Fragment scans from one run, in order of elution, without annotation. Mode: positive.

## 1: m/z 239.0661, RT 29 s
strong (>30%): 163.0754 239.0688
medium (5-30%): 59.0517 105.0317 221.1539
weak (<5%): 77.0420 121.0987 138.9384 151.0671 157.1411 176.8721 179.1043 180.0727 197.0922 222.9123 227.1957

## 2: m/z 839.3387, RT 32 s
strong (>30%): 425.1341 453.1645
medium (5-30%): 839.3358

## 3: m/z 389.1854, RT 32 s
strong (>30%): 389.1876
medium (5-30%): 105.0710 106.0752
weak (<5%): 79.0582 88.1139 107.0777 121.0661 122.0669 268.1231 269.1314 283.1063 306.1584 340.2170 353.2508 371.1771 372.1784 372.2397 372.2657

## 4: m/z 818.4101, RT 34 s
strong (>30%): 415.2105 432.2372
medium (5-30%): 119.0863 281.1380 387.1798 404.2062 818.4055
weak (<5%): 135.0809

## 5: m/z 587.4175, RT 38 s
strong (>30%): 587.4189
medium (5-30%): 437.1948 578.9097
weak (<5%): 59.0543 89.0645 103.0750 133.0867 145.1223 147.1041 159.1375 173.0802 173.1250 177.1122 191.1302 203.1653 415.2057 552.3903 579.4079

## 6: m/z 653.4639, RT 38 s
strong (>30%): 653.4604
medium (5-30%): 437.1912 453.1610
weak (<5%): 89.0612 103.0763 133.0858 145.1217 147.1019 159.1372 177.1093 191.1264 203.1628 239.2203 433.2356 644.9377 644.9542 645.4502 651.2990

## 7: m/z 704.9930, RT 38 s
strong (>30%): 704.9957
medium (5-30%): 415.2121 437.1967 453.1673 454.1646 687.4693 696.4802
weak (<5%): 133.0894 145.1223 159.1374 161.1188 177.1095 203.1628 432.2305 455.1547 669.4189 670.4340 688.4257

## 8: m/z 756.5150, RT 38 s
strong (>30%): 756.5178
medium (5-30%): 342.2630 415.2149 432.2353
weak (<5%): 133.0875 189.1433 191.1285 325.2056 438.1974 440.2083 453.1672 454.1730 455.1674 456.1670 484.3372 721.4993 747.9938 748.5208

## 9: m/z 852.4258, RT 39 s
strong (>30%): 437.1923 438.1968

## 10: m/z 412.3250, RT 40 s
strong (>30%): 395.2961 412.3243
medium (5-30%): 59.0520 159.1376 173.1534
weak (<5%): 89.0624 101.0961 103.0760 115.1105 145.1217 147.0992 161.1183 203.1565 205.1408 281.1937 283.1749 377.2791 403.7982

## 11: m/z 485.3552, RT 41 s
strong (>30%): 476.8399 485.3493
medium (5-30%): 89.0635 145.1220 159.1407 203.1647 414.3497 432.3607 450.3661 467.3636 468.3423
weak (<5%): 59.0539 133.0892 147.0998 191.1261 205.1497 431.3595 477.3451

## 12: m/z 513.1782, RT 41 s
strong (>30%): 453.1551 513.1764
medium (5-30%): 99.0931 379.1062
weak (<5%): 58.0684 124.9900 185.0128 215.0379 233.0492 245.0386 257.1748 259.0668 275.0597 289.0779 319.0870 379.1222 415.2247 437.1925

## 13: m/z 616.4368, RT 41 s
strong (>30%): 557.1602 599.4362
medium (5-30%): 59.0525 89.0615 101.0974 115.1138 131.1074 133.0871 145.1217 159.1380 189.1470 202.1226 203.1630 217.1802 498.1448 607.9258
weak (<5%): 147.1022 175.1325

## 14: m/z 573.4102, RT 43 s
strong (>30%): 513.1763
medium (5-30%): 453.1547 556.4058 564.8918
weak (<5%): 59.0531 133.0857 145.1259 159.1368 203.1626 319.0810 379.1008 514.1682

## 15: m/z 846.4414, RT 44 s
strong (>30%): 415.2094 432.2359
medium (5-30%): 119.0864 281.1388 846.4363
weak (<5%): 135.0815 397.2004

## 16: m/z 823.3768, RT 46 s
strong (>30%): 437.1914 823.3735
medium (5-30%): 409.1710

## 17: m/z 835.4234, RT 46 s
strong (>30%): 421.2180 835.4191
medium (5-30%): 437.1916
weak (<5%): 287.1453

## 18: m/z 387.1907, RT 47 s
strong (>30%): 175.0148 314.1230 331.1299 370.1843 387.1931
medium (5-30%): 231.0792 275.0677 313.1200
weak (<5%): 83.0505 105.0704 133.0652 227.0466 257.0557 258.0569

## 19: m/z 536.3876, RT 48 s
strong (>30%): 536.3883
medium (5-30%): 395.1016 454.1711 476.1524 501.3921 519.2164 527.8732
weak (<5%): 59.0533 89.0620 145.1257 159.1396 177.1129 277.2178 438.1927 451.1692 453.1641 518.3810 519.4064

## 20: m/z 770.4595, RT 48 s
strong (>30%): 339.2318 770.4603
medium (5-30%): 283.1695 415.2098

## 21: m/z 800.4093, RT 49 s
strong (>30%): 369.1813 415.2104 800.4104
medium (5-30%): 119.0858 281.1389 313.1184 386.2078 432.2354
weak (<5%): 135.0803

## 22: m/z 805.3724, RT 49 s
strong (>30%): 437.1916
medium (5-30%): 391.1742 805.3666

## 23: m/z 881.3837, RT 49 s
strong (>30%): 467.1814
medium (5-30%): 453.1639 467.2590 881.3846
weak (<5%): 466.2242 616.1836

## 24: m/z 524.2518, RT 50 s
strong (>30%): 451.1634
medium (5-30%): 331.1294 377.0895 387.1942 395.1009 433.1512 507.2219 524.2525

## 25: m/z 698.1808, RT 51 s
strong (>30%): 638.1548 698.1755
medium (5-30%): 521.1360 594.1659 656.1632

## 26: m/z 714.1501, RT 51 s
strong (>30%): 654.1246 714.1441
medium (5-30%): 610.1390 672.1376

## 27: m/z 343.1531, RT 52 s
strong (>30%): 163.0765
medium (5-30%): 105.0350
weak (<5%): 223.1575 287.0725 308.2701

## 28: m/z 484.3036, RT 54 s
strong (>30%): 467.3672 484.3044
medium (5-30%): 88.1136 100.1136 403.3552 413.3393 431.3510 449.3611
weak (<5%): 59.0524 88.0780 159.1377 173.1531 217.1813 251.1306 273.2614 305.2503 389.3448 395.3301

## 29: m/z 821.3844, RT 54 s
strong (>30%): 407.1805 437.1925 821.3846
medium (5-30%): 453.1664

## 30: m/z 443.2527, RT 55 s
strong (>30%): 443.2562
medium (5-30%): 59.0634 119.0860 389.3410
weak (<5%): 100.1121 147.1180 263.1272 264.1320 398.2049 407.3530 425.2579 425.3611

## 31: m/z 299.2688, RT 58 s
strong (>30%): 281.2486
medium (5-30%): 97.1034 130.9373 151.1418 165.1259 187.0000 221.1986 239.1322 243.0613 245.2308 263.2360
weak (<5%): 57.0720 69.0736 81.0705 83.0859 96.9493 123.1193 253.2511

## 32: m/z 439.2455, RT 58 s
strong (>30%): 119.0864 261.1130 439.2450
medium (5-30%): 133.0655 135.0834 263.1300 305.1256 305.1718 368.2920 421.3121 422.2698
weak (<5%): 113.0621 422.3188

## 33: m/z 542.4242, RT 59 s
strong (>30%): 184.0733 230.2473 542.4194
medium (5-30%): 173.1529 469.1204 524.3148 525.1777 525.3989
weak (<5%): 59.0516 104.1078 159.1359 489.3690

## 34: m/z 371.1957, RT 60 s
strong (>30%): 59.0635 371.1973
medium (5-30%): 185.1329 268.2617 315.1354
weak (<5%): 119.0887 157.1024 203.1461

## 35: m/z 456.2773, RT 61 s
strong (>30%): 456.2734
medium (5-30%): 59.0643 88.1140 156.1373 261.1070 263.1267 385.3121 397.1984 403.3192 421.3236 439.2481 439.3403
weak (<5%): 98.0945 119.0870 253.2096 279.2351 421.3586 447.8332

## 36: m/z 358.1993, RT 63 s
strong (>30%): 256.9636 341.0948 358.2007
medium (5-30%): 91.0529 149.0210 165.0641 173.1321 229.0360 239.0644 313.1440 341.1773 341.2671 341.3015
weak (<5%): 191.1433 265.0627 309.2027 323.2530 341.2240

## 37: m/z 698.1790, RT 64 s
strong (>30%): 638.1559 698.1784
medium (5-30%): 521.1387 594.1651 656.1693

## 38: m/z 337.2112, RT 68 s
strong (>30%): 59.0631 337.2134
medium (5-30%): 133.0662
weak (<5%): 159.1160 256.9618

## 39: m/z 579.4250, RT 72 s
strong (>30%): 301.1411 579.4248
medium (5-30%): 452.1676 521.3427 544.4158 570.9110
weak (<5%): 101.0981 115.1108 145.1247 147.1016 159.1381 184.0714 205.1420 519.2961 534.2686 562.2673

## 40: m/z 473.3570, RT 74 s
strong (>30%): 59.0631 473.3501
medium (5-30%): 119.0850 264.1291 392.3564 396.3499 420.3510 456.2461 456.3792
weak (<5%): 85.0284 120.0890 396.3697 402.3315 456.3319

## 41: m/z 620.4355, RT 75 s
strong (>30%): 585.3959 620.4302
medium (5-30%): 287.1850 315.2190 499.3333 527.3514 540.4335 558.2863 603.4054
weak (<5%): 88.1146 271.2000 319.1955 357.2568 499.3123 502.2548 533.2583 560.3030

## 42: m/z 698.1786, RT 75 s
strong (>30%): 638.1534 698.1755
medium (5-30%): 521.1365 594.1629 656.1665
weak (<5%): 498.1486

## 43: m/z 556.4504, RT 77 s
strong (>30%): 521.4193 539.4275 556.4436
medium (5-30%): 343.2613 379.2839 391.3538 467.3871 485.3990 503.4074
weak (<5%): 223.1650 371.2315 405.3716

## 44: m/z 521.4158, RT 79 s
strong (>30%): 184.0729 185.0756 503.3319
medium (5-30%): 104.1077 124.9996
weak (<5%): 86.0976 105.1105

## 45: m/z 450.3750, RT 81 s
strong (>30%): 73.0665 145.1234 433.1743 433.3510
medium (5-30%): 55.0578 217.1776 289.2350 330.1912 337.1814 349.1631 377.1176 379.3152 391.2889 409.1800 415.3207
weak (<5%): 81.0736 85.0286 432.1739

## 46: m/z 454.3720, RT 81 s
strong (>30%): 283.1743 437.3471 454.3723
medium (5-30%): 89.0611 133.0870 413.2695 419.3309
weak (<5%): 177.1135 177.1263 302.2739 355.3046 381.2047 401.3426 418.3807 437.3155

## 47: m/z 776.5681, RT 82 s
strong (>30%): 776.5707
medium (5-30%): 591.3577 617.1765
weak (<5%): 133.0849 177.1107 221.1404 309.1881 397.2307 459.2947 542.3255 543.3162 547.3366 616.1741 716.2908 759.5332 759.5706

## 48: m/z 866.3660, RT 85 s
strong (>30%): 638.1558 866.3636
medium (5-30%): 521.1376 594.1655 656.1655

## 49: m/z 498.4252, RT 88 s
strong (>30%): 184.0728 185.0766 186.0772
medium (5-30%): 88.1129 293.2729 372.9704 417.3687 445.3663 463.3771 480.3296 481.2611 481.3810
weak (<5%): 100.1126 125.0005 133.0642 171.1189 403.3549 438.1860

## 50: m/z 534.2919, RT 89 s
strong (>30%): 534.2928
medium (5-30%): 475.2182 489.2225 499.3828 517.3791
weak (<5%): 88.1132 105.0722 162.9516 313.2688 403.3542 439.1244 463.3472 478.2574 481.3600 493.0940 517.2125 517.2418 517.3995

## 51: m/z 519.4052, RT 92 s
strong (>30%): 460.2520
medium (5-30%): 104.1082 146.9820 313.2728 314.2751 459.2485 501.3910
weak (<5%): 465.3722 502.3249

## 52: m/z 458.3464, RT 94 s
strong (>30%): 441.3207 458.3435
medium (5-30%): 199.1663 315.1779 373.2089 400.3439 441.2243
weak (<5%): 57.0749 71.0878 149.1406 209.1168 217.1789 247.2017 291.2314 361.3110 423.3419 441.2724 441.3674

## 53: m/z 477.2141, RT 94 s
strong (>30%): 229.0008 435.1693 477.2196
medium (5-30%): 117.0096 147.0214 165.0300 183.0401 379.1103
weak (<5%): 197.1131 373.2065 460.2996

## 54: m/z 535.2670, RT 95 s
strong (>30%): 476.2236 518.3887
medium (5-30%): 59.0623 104.1079 255.1508 283.1781 339.2461 435.1734 473.1578 475.2198 517.3839 518.2238
weak (<5%): 184.0719 398.0498 517.3293 526.8786

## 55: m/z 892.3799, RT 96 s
strong (>30%): 638.1542 892.3802
medium (5-30%): 521.1382 594.1697 656.1665

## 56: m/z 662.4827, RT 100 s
strong (>30%): 541.3699 627.4413 645.4509 662.4805
medium (5-30%): 257.1719 285.2045 343.2476 358.1712 371.2778 455.2965 518.3206 602.3073 617.1713
weak (<5%): 171.0983 184.0707

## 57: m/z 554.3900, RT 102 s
strong (>30%): 496.3399
medium (5-30%): 184.0732 478.3284 554.3911
weak (<5%): 104.1077

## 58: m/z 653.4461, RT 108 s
strong (>30%): 349.2105
medium (5-30%): 616.1769
weak (<5%): 184.0734 522.3557

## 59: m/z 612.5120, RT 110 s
strong (>30%): 577.4807
medium (5-30%): 559.4721 595.4831 612.5076
weak (<5%): 100.1142 165.1257 405.3716 541.4671 595.2689

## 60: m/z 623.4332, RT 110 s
strong (>30%): 343.1929
medium (5-30%): 184.0709 522.3536
weak (<5%): 319.1966 342.1772 523.3536

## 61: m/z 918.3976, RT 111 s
strong (>30%): 638.1556 918.3941
medium (5-30%): 594.1675 656.1644
weak (<5%): 521.1356

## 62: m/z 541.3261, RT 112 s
strong (>30%): 219.1725 505.4199 506.4245 523.4319 541.3277
medium (5-30%): 225.1810 281.2439 317.2644 470.4060 481.1732 481.2055 481.3475 488.4149 500.2552 504.3386 511.7887 524.3301 524.4323

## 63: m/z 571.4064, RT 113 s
strong (>30%): 133.0855 371.2269 372.2315
medium (5-30%): 59.0635 89.0609 134.0898 177.1114 178.1149 554.4306
weak (<5%): 90.0649 221.1401 284.1784 327.1975 328.2009 457.1401 512.2737 569.6199

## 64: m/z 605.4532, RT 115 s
strong (>30%): 325.2097
medium (5-30%): 59.0624 88.1123 439.1556 471.3326 587.4279
weak (<5%): 102.1276 115.0875 483.3246

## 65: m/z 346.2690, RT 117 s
strong (>30%): 329.0053 346.2711
medium (5-30%): 98.9851 174.9900 251.0000 252.9969 305.1473
weak (<5%): 88.1159 176.9895 263.1159 298.3020 298.3154 304.1746 305.1946 311.1846 311.2601 329.0819 329.2390

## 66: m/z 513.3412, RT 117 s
strong (>30%): 457.1509
weak (<5%): 184.0718

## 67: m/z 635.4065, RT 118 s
strong (>30%): 635.4103
medium (5-30%): 573.1836 618.1796
weak (<5%): 59.0642 119.0846 184.0735 500.1489 504.3489 532.2718 548.3760 553.2493 575.2728 575.3492 575.4236 600.4677 617.1646 618.4767 633.4368

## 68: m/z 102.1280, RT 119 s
strong (>30%): 60.0482 102.1295
medium (5-30%): 58.0679 60.0843 74.0983

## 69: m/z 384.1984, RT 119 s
strong (>30%): 233.1888 384.1959
medium (5-30%): 121.0657 162.1027 163.1094 272.0726
weak (<5%): 135.0816 136.0212 164.0177 288.9376 309.2764 343.1960 349.3072 367.3246

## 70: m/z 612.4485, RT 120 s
strong (>30%): 559.4678 577.4783 595.4887
medium (5-30%): 185.1181 279.2272 375.3596 391.3568 405.3669 435.3434 510.3681 511.3607 550.3151
weak (<5%): 100.1130 169.1227 357.3540 429.3705 473.2711 511.2012

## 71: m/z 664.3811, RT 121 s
strong (>30%): 647.3560 664.3759
medium (5-30%): 295.1143 517.2153 527.3006 531.2650 532.3322 535.2296 591.2881
weak (<5%): 105.0689 132.1393 133.0894 184.0734 219.1772 407.2364 617.1794 647.1989 647.2253

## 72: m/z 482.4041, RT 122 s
strong (>30%): 283.1747 482.4001
medium (5-30%): 89.0617 133.0861 177.1118 465.3765
weak (<5%): 104.1085 195.1227 239.1479

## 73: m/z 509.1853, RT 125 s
strong (>30%): 509.1862
medium (5-30%): 223.0542 379.0981 397.0514 436.1653 453.1215 492.2180
weak (<5%): 104.1080 159.0827 175.0158 184.0757 283.1684 321.0296 339.2263 378.0939 380.0950 380.1147 435.1518

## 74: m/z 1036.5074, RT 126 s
strong (>30%): 531.2725 548.2973 1036.5028
medium (5-30%): 397.2000 506.3557
weak (<5%): 119.0858 411.1788

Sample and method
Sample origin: Homo sapiens
Clinical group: Sudden Infant Death Syndrome
Material: postmortem serum
Method: positive mode
Project: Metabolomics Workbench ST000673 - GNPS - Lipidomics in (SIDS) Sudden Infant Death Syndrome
